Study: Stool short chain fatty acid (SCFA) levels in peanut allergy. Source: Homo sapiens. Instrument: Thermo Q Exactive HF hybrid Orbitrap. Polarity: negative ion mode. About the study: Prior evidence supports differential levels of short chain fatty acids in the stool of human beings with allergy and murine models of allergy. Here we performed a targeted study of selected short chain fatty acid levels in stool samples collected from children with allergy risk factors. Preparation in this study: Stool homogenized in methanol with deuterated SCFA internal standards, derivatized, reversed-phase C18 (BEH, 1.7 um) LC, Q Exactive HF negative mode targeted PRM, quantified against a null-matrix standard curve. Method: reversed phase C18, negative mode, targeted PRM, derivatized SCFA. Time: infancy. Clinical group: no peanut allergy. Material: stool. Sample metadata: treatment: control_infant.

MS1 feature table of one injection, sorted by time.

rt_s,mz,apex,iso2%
386,310.142,8.5e3,-
387,264.136,1.3e4,-
387,172.941,1.1e4,-
387,182.921,2.5e4,-
387,300.902,2.0e4,-
387,182.899,1.3e4,-
387,210.940,1.2e4,-
387,266.883,1.1e4,-
387,241.010,1.5e4,-
387,375.006,1.4e4,-
387,392.108,1.3e4,-
387,156.894,1.2e4,-
387,469.043,1.2e4,-
387,334.881,1.0e4,-
387,324.121,2.0e4,-
387,331.116,1.1e4,-
387,271.921,1.0e4,-
387,392.096,9.0e3,-
388,279.112,3.2e4,-
388,376.082,1.9e4,-
388,292.873,1.4e4,-
388,307.116,1.1e4,-
388,262.120,4.5e4,-
388,325.128,1.7e4,-
388,156.915,1.3e4,-
388,250.888,8.9e3,-
389,151.025,1.3e4,-
389,192.060,1.2e4,-
389,194.076,1.2e4,-
389,209.104,1.2e4,-
389,160.982,1.1e4,-
389,209.926,9.9e3,-
389,187.928,9.8e3,-
389,167.065,1.5e4,-
389,284.090,1.5e4,-
389,317.100,1.3e4,-
389,284.127,1.3e4,-
389,275.127,1.3e4,-
389,174.914,1.2e4,-
389,217.092,1.1e4,-
389,152.977,9.2e3,-
389,247.924,1.7e4,-
389,194.988,1.1e4,-
389,304.105,1.1e4,-
389,189.923,1.6e4,-
389,325.117,1.3e4,-
389,190.888,1.1e4,-
389,160.892,1.0e4,-
390,227.967,1.4e4,-
390,215.034,1.2e4,-
390,266.116,1.8e4,-
390,211.062,1.6e4,-
390,153.049,1.5e4,-
390,297.122,1.4e4,-
390,199.083,1.2e4,-
390,291.121,1.8e4,-
390,179.065,1.5e4,-
390,299.090,1.3e4,-
390,187.081,1.3e4,-
390,172.867,1.1e4,-
391,176.951,9.7e3,-
391,240.100,1.5e4,-
391,330.132,1.4e4,-
391,309.122,1.3e4,-
391,321.122,1.3e4,-
391,249.111,1.2e4,-
391,202.109,1.2e4,-
391,306.919,1.7e4,-
391,164.835,1.3e4,-
391,201.802,1.1e4,-
391,190.888,1.0e4,-
392,275.906,1.6e4,-
392,163.026,1.4e4,-
392,268.105,1.3e4,-
392,174.914,1.2e4,-
392,212.983,1.1e4,-
392,252.903,1.0e4,-
392,252.916,1.1e4,-
392,187.873,9.8e3,-
392,182.921,2.5e4,-
392,154.923,1.7e4,-
392,261.074,1.1e4,-
392,240.929,1.1e4,-
392,266.078,1.4e4,-
392,172.941,1.1e4,-
392,217.962,1.0e4,-
392,349.938,9.6e3,-
393,229.937,1.6e4,-
393,271.921,1.2e4,-
393,171.831,1.1e4,-
393,152.977,1.0e4,-
393,384.936,9.3e3,-
393,172.072,1.2e4,-
393,174.997,1.1e4,-
393,269.089,1.0e4,-
393,331.933,9.6e3,-
393,184.918,9.6e3,-
394,162.049,1.3e4,-
394,217.092,1.3e4,-
394,283.106,1.2e4,-
394,330.132,1.2e4,-
394,210.940,9.6e3,-
394,263.079,9.1e3,-
394,275.880,2.2e4,-
394,203.844,1.4e4,-
394,156.894,1.2e4,-
394,259.816,1.1e4,-
394,343.906,8.8e3,-
395,211.062,1.5e4,-
395,295.106,1.5e4,-
395,314.101,1.5e4,-
395,261.099,1.3e4,-
395,340.117,1.3e4,-
395,214.110,1.3e4,-
395,308.127,1.2e4,-
395,342.132,1.2e4,-
395,306.111,1.2e4,-
395,192.060,1.1e4,-
395,230.078,1.1e4,-
395,241.121,1.1e4,-
395,245.104,1.1e4,-
395,182.093,1.1e4,-
395,165.030,1.5e4,-
395,156.975,1.3e4,-
395,240.074,1.3e4,-
395,313.117,1.3e4,-
395,288.122,1.3e4,-
395,187.081,1.1e4,-
395,151.025,1.1e4,-
395,180.052,1.1e4,-
396,183.088,1.4e4,-
396,266.883,1.3e4,-
396,172.941,1.2e4,-
396,252.916,1.1e4,-
396,234.158,9.9e3,-
396,209.926,9.3e3,-
396,233.985,1.7e4,-
396,259.816,1.5e4,-
396,163.941,1.3e4,-
396,257.914,1.1e4,-
396,322.887,9.0e3,-
397,264.935,9.6e3,-
397,261.099,1.2e4,-
397,194.988,9.7e3,-
397,176.951,1.1e4,-
398,191.931,1.7e4,-
398,272.079,1.6e4,-
398,267.110,1.5e4,-
398,153.049,1.3e4,-
398,241.010,1.3e4,-
398,323.138,1.2e4,-
398,297.122,1.2e4,-
398,279.085,1.1e4,-
398,330.132,1.1e4,-
398,337.117,1.1e4,-
398,299.090,1.4e4,-
398,161.055,1.3e4,-
398,249.111,1.2e4,-
398,251.995,1.2e4,-
398,317.100,1.1e4,-
398,282.085,1.1e4,-
398,228.052,1.1e4,-
398,209.926,1.1e4,-
399,252.089,1.8e4,-
399,243.089,1.7e4,-
399,195.067,1.7e4,-
399,194.076,1.7e4,-
399,203.869,1.6e4,-
399,213.063,1.6e4,-
399,208.063,1.6e4,-
399,167.065,1.6e4,-
399,245.068,1.6e4,-
399,180.052,1.6e4,-
399,314.137,1.5e4,-
399,221.079,1.5e4,-
399,293.101,1.4e4,-
399,288.122,1.4e4,-
399,279.100,1.4e4,-
399,306.111,1.4e4,-
399,283.106,1.3e4,-
399,217.092,1.3e4,-
399,313.106,1.3e4,-
399,242.079,1.3e4,-
399,227.094,1.3e4,-
399,228.099,1.3e4,-
399,304.105,1.2e4,-
399,308.100,1.2e4,-
399,172.072,1.2e4,-
399,325.117,1.2e4,-
399,171.031,1.2e4,-
399,240.929,1.1e4,-
399,307.891,9.1e3,-
400,182.921,2.3e4,-
400,164.835,1.4e4,-
400,209.935,1.2e4,-
400,291.884,1.1e4,-
400,265.890,1.6e4,-
400,197.058,1.2e4,-
400,237.888,1.2e4,-
400,343.906,1.0e4,-
400,252.904,8.8e3,-
400,265.911,2.1e4,-
400,265.851,1.4e4,-
400,271.921,1.1e4,-
400,264.935,1.1e4,-
400,208.960,8.0e3,-
400,266.883,1.3e4,-
400,174.914,1.2e4,-
400,201.802,1.1e4,-
400,152.977,9.2e3,-
401,259.816,1.4e4,-
401,156.894,1.2e4,-
401,194.988,1.0e4,-
401,254.917,9.0e3,-
401,335.891,9.0e3,-
401,372.902,9.0e3,-
401,331.933,8.8e3,-
401,252.916,1.5e4,-
401,227.794,9.2e3,-
401,182.921,2.1e4,-
402,161.055,1.5e4,-
402,325.117,1.5e4,-
402,194.076,1.4e4,-
402,183.088,1.3e4,-
402,339.133,1.2e4,-
402,266.079,1.2e4,-
402,212.094,4.4e4,-
402,206.057,3.3e4,-
402,245.068,1.9e4,-
402,241.050,1.9e4,-
402,284.090,1.9e4,-
402,321.122,1.8e4,-
402,290.090,1.7e4,-
402,319.116,1.6e4,-
402,326.137,1.6e4,-
402,163.070,1.6e4,-
402,199.039,1.6e4,-
402,267.110,1.5e4,-
402,258.111,1.5e4,-
402,307.116,1.5e4,-
402,314.138,1.4e4,-
402,331.116,1.4e4,-
402,180.060,1.4e4,-
402,194.093,1.4e4,-
402,179.065,1.4e4,-
402,254.090,1.3e4,-
402,323.138,1.3e4,-
402,187.039,1.3e4,-
402,171.031,1.2e4,-
402,225.078,1.2e4,-
403,182.899,1.2e4,-
403,227.967,1.4e4,-
403,174.996,1.2e4,-
404,291.884,9.9e3,-
404,342.132,1.9e4,-
404,263.079,1.4e4,-
404,213.055,1.2e4,-
404,268.105,1.2e4,-
404,282.085,1.2e4,-
404,187.072,2.0e4,-
404,265.085,1.7e4,-
404,167.065,1.5e4,-
404,221.079,1.5e4,-
404,209.104,1.4e4,-
404,244.120,1.4e4,-
404,202.109,1.3e4,-
404,191.931,1.6e4,-
404,254.079,1.1e4,-
404,254.116,1.1e4,-
405,163.941,1.1e4,-
405,182.921,2.2e4,-
405,156.915,1.1e4,-
405,201.802,1.1e4,-
405,292.873,1.2e4,-
406,241.010,1.6e4,-
406,212.983,1.5e4,-
406,209.079,1.1e4,-
406,343.906,9.5e3,-
406,238.083,3.6e4,-
406,384.936,1.0e4,-
406,194.988,9.9e3,-
406,228.099,1.6e4,-
406,254.090,1.5e4,-
406,171.031,1.5e4,-
406,265.106,1.4e4,-
406,268.105,1.4e4,-
406,261.099,1.4e4,-
406,199.039,1.3e4,-
406,151.025,1.2e4,-
406,156.077,1.2e4,-
406,249.090,1.2e4,-
406,242.079,1.1e4,-
406,346.127,1.0e4,-
406,328.904,1.4e4,-
406,182.899,1.2e4,-
406,259.816,1.2e4,-
406,267.848,1.1e4,-
407,362.100,2.3e4,-
407,188.067,1.3e4,-
407,316.094,2.4e4,-
407,212.983,1.2e4,-
407,227.094,1.8e4,-
407,211.046,1.7e4,-
407,163.070,1.7e4,-
407,183.088,1.5e4,-
407,197.058,1.5e4,-
407,228.052,1.4e4,-
407,340.117,1.4e4,-
407,299.090,1.4e4,-
407,288.122,1.4e4,-
407,191.929,1.4e4,-
407,313.117,1.4e4,-
407,330.132,1.3e4,-
407,297.122,1.3e4,-
407,337.117,1.2e4,-
407,245.104,1.1e4,-
407,225.055,1.0e4,-
408,153.049,1.5e4,-
408,313.106,1.5e4,-
408,272.079,1.3e4,-
408,175.968,9.3e3,-
408,181.976,8.9e3,-
408,321.122,1.6e4,-
408,326.137,1.6e4,-
408,215.034,1.5e4,-
408,194.076,1.5e4,-
408,307.116,1.4e4,-
408,194.093,1.4e4,-
408,249.111,1.3e4,-
408,161.055,1.3e4,-
408,172.072,1.2e4,-
408,206.076,1.2e4,-
408,173.066,1.2e4,-
408,339.133,1.4e4,-
408,216.830,1.3e4,-
409,492.182,2.7e4,-
409,182.921,2.1e4,-
409,194.988,1.0e4,-
409,167.836,3.5e4,-
409,275.906,1.5e4,-
409,259.816,1.3e4,-
409,201.802,1.2e4,-
409,176.951,1.2e4,-
409,210.940,1.0e4,-
409,273.017,1.0e4,-
409,208.934,3.2e4,-
409,164.835,1.3e4,-
410,163.897,1.8e4,-
410,174.914,1.2e4,-
410,271.921,1.0e4,-
410,252.916,1.1e4,-
410,384.936,1.1e4,-
410,254.917,9.5e3,-
411,343.906,1.0e4,-
411,163.941,1.1e4,-
411,268.106,1.5e4,-
411,244.120,1.5e4,-
411,171.031,1.4e4,-
411,163.026,1.2e4,-
411,225.078,1.1e4,-
411,174.996,1.1e4,-
411,237.888,1.2e4,-
411,204.937,1.1e4,-
411,227.794,9.4e3,-
412,326.137,1.2e4,-
412,349.938,1.0e4,-
412,189.923,1.3e4,-
412,172.941,1.0e4,-
413,195.067,1.3e4,-
413,212.983,1.2e4,-
413,266.883,1.1e4,-
413,240.074,1.0e4,-
413,325.117,1.4e4,-
414,163.025,1.7e4,-
414,279.100,1.6e4,-
414,295.106,1.5e4,-
414,339.133,1.5e4,-
414,319.116,1.4e4,-
414,161.055,1.3e4,-
414,284.090,1.3e4,-
414,228.099,1.2e4,-
414,275.127,1.2e4,-
414,254.090,1.2e4,-
414,226.110,1.2e4,-
414,261.074,1.2e4,-
414,313.117,1.1e4,-
414,211.062,1.9e4,-
414,283.106,1.3e4,-
414,267.110,1.2e4,-
414,323.138,1.2e4,-
414,182.921,2.3e4,-
414,171.831,1.1e4,-
415,331.933,9.2e3,-
415,174.996,1.1e4,-
415,319.105,1.0e4,-
415,250.145,8.2e3,-
415,169.833,2.8e4,-
415,334.881,9.9e3,-
415,217.962,9.5e3,-
415,153.932,9.5e3,-
